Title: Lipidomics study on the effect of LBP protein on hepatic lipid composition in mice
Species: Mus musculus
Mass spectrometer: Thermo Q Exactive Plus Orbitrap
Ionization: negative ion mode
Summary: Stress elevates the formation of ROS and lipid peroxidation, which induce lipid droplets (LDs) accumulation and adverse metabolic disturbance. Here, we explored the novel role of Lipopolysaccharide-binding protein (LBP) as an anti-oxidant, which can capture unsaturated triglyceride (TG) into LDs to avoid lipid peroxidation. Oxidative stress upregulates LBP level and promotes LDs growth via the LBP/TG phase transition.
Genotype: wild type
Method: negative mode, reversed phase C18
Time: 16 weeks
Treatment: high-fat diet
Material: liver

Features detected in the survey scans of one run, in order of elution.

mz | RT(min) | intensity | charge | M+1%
1024.440 | 10.78 | 1.2e5 | - | -
924.503 | 10.78 | 1.2e5 | - | -
1277.803 | 10.78 | 1.2e5 | 1 | 79
699.474 | 10.78 | 1.2e5 | 1 | 47
826.496 | 10.78 | 1.1e5 | - | -
910.515 | 10.78 | 9.8e4 | - | -
862.484 | 10.78 | 8.7e4 | - | -
1439.872 | 10.78 | 8.5e4 | - | -
1538.826 | 10.78 | 8.1e4 | - | -
894.484 | 10.78 | 7.2e4 | - | -
255.122 | 10.78 | 6.5e4 | - | -
854.890 | 10.78 | 6.2e4 | 2 | 115
350.123 | 10.78 | 6.0e4 | - | -
346.016 | 10.78 | 4.5e4 | - | -
832.504 | 10.78 | 4.5e4 | - | -
1067.534 | 10.78 | 3.8e4 | - | -
818.527 | 10.81 | 1.6e5 | - | -
868.480 | 10.81 | 1.4e5 | 1 | 45
1008.467 | 10.81 | 1.2e5 | - | -
574.494 | 10.81 | 9.0e4 | - | -
663.429 | 10.81 | 8.6e4 | - | -
845.607 | 10.81 | 7.1e4 | - | -
962.469 | 10.81 | 6.8e4 | - | -
297.205 | 10.81 | 6.5e4 | - | -
329.231 | 10.81 | 6.4e4 | - | -
1092.424 | 10.81 | 5.1e4 | - | -
248.055 | 10.81 | 4.9e4 | - | -
467.240 | 10.81 | 4.7e4 | - | -
331.174 | 10.81 | 4.1e4 | - | -
868.602 | 10.83 | 2.0e5 | 1 | 65
1486.892 | 10.83 | 1.9e5 | 1 | 72
1261.806 | 10.83 | 1.1e5 | 1 | 66
1082.469 | 10.83 | 8.8e4 | 1 | 48
936.468 | 10.83 | 8.6e4 | - | -
401.120 | 10.83 | 4.4e4 | - | -
231.122 | 10.83 | 4.3e4 | - | -
295.189 | 10.83 | 3.9e4 | - | -
223.976 | 10.85 | 3.9e4 | - | -
1319.773 | 10.88 | 9.4e4 | - | -
858.576 | 10.88 | 8.1e4 | - | -
1303.779 | 10.88 | 6.5e4 | - | -
1235.792 | 10.90 | 2.0e5 | 1 | 61
1101.267 | 10.90 | 5.2e4 | - | -
370.884 | 10.90 | 4.1e4 | - | -
244.886 | 10.90 | 4.1e4 | - | -
320.884 | 10.92 | 1.5e5 | - | -
248.898 | 10.92 | 9.3e4 | - | -
333.936 | 10.92 | 5.1e4 | - | -
401.923 | 10.92 | 4.6e4 | - | -
379.919 | 10.92 | 4.3e4 | - | -
424.909 | 10.92 | 4.0e4 | - | -
572.849 | 10.94 | 8.8e4 | - | -
724.869 | 10.94 | 6.8e4 | - | -
588.688 | 10.94 | 6.7e4 | - | -
300.900 | 10.94 | 6.5e4 | - | -
444.888 | 10.94 | 6.1e4 | - | -
452.845 | 10.94 | 6.0e4 | - | -
550.859 | 10.94 | 5.1e4 | - | -
468.832 | 10.94 | 4.7e4 | - | -
692.852 | 10.94 | 4.7e4 | - | -
662.835 | 10.94 | 4.0e4 | - | -
780.551 | 10.97 | 1.7e5 | 1 | 47
840.608 | 10.97 | 1.6e5 | 1 | 57
650.864 | 10.97 | 1.2e5 | - | -
578.866 | 10.97 | 1.0e5 | - | -
666.837 | 10.97 | 1.0e5 | - | -
844.543 | 10.97 | 8.5e4 | - | -
503.878 | 10.97 | 7.6e4 | - | -
458.877 | 10.97 | 7.2e4 | - | -
939.625 | 10.97 | 7.1e4 | 1 | 78
498.912 | 10.97 | 5.9e4 | - | -
386.857 | 10.97 | 5.8e4 | - | -
396.890 | 10.97 | 4.9e4 | - | -
702.808 | 10.97 | 4.8e4 | - | -
712.834 | 10.97 | 4.5e4 | - | -
566.900 | 10.97 | 4.4e4 | - | -
492.896 | 10.97 | 4.4e4 | - | -
604.806 | 10.97 | 4.3e4 | - | -
511.849 | 10.97 | 4.0e4 | - | -
588.894 | 10.99 | 2.6e5 | - | -
306.917 | 10.99 | 2.3e5 | - | -
582.877 | 10.99 | 2.3e5 | - | -
530.862 | 10.99 | 2.0e5 | - | -
752.555 | 10.99 | 1.3e5 | - | -
656.881 | 10.99 | 1.2e5 | - | -
508.873 | 10.99 | 9.8e4 | - | -
576.860 | 10.99 | 9.1e4 | - | -
566.834 | 10.99 | 6.7e4 | - | -
644.847 | 10.99 | 6.5e4 | - | -
816.607 | 10.99 | 6.1e4 | - | -
376.901 | 10.99 | 6.0e4 | - | -
634.821 | 10.99 | 5.6e4 | - | -
646.853 | 10.99 | 5.6e4 | - | -
385.936 | 10.99 | 4.6e4 | - | -
452.860 | 10.99 | 4.5e4 | - | -
215.030 | 10.99 | 4.0e4 | - | -
928.525 | 11.01 | 2.3e5 | 1 | 61
996.511 | 11.01 | 1.3e5 | - | -
1064.497 | 11.01 | 6.9e4 | - | -
540.818 | 11.01 | 4.6e4 | - | -
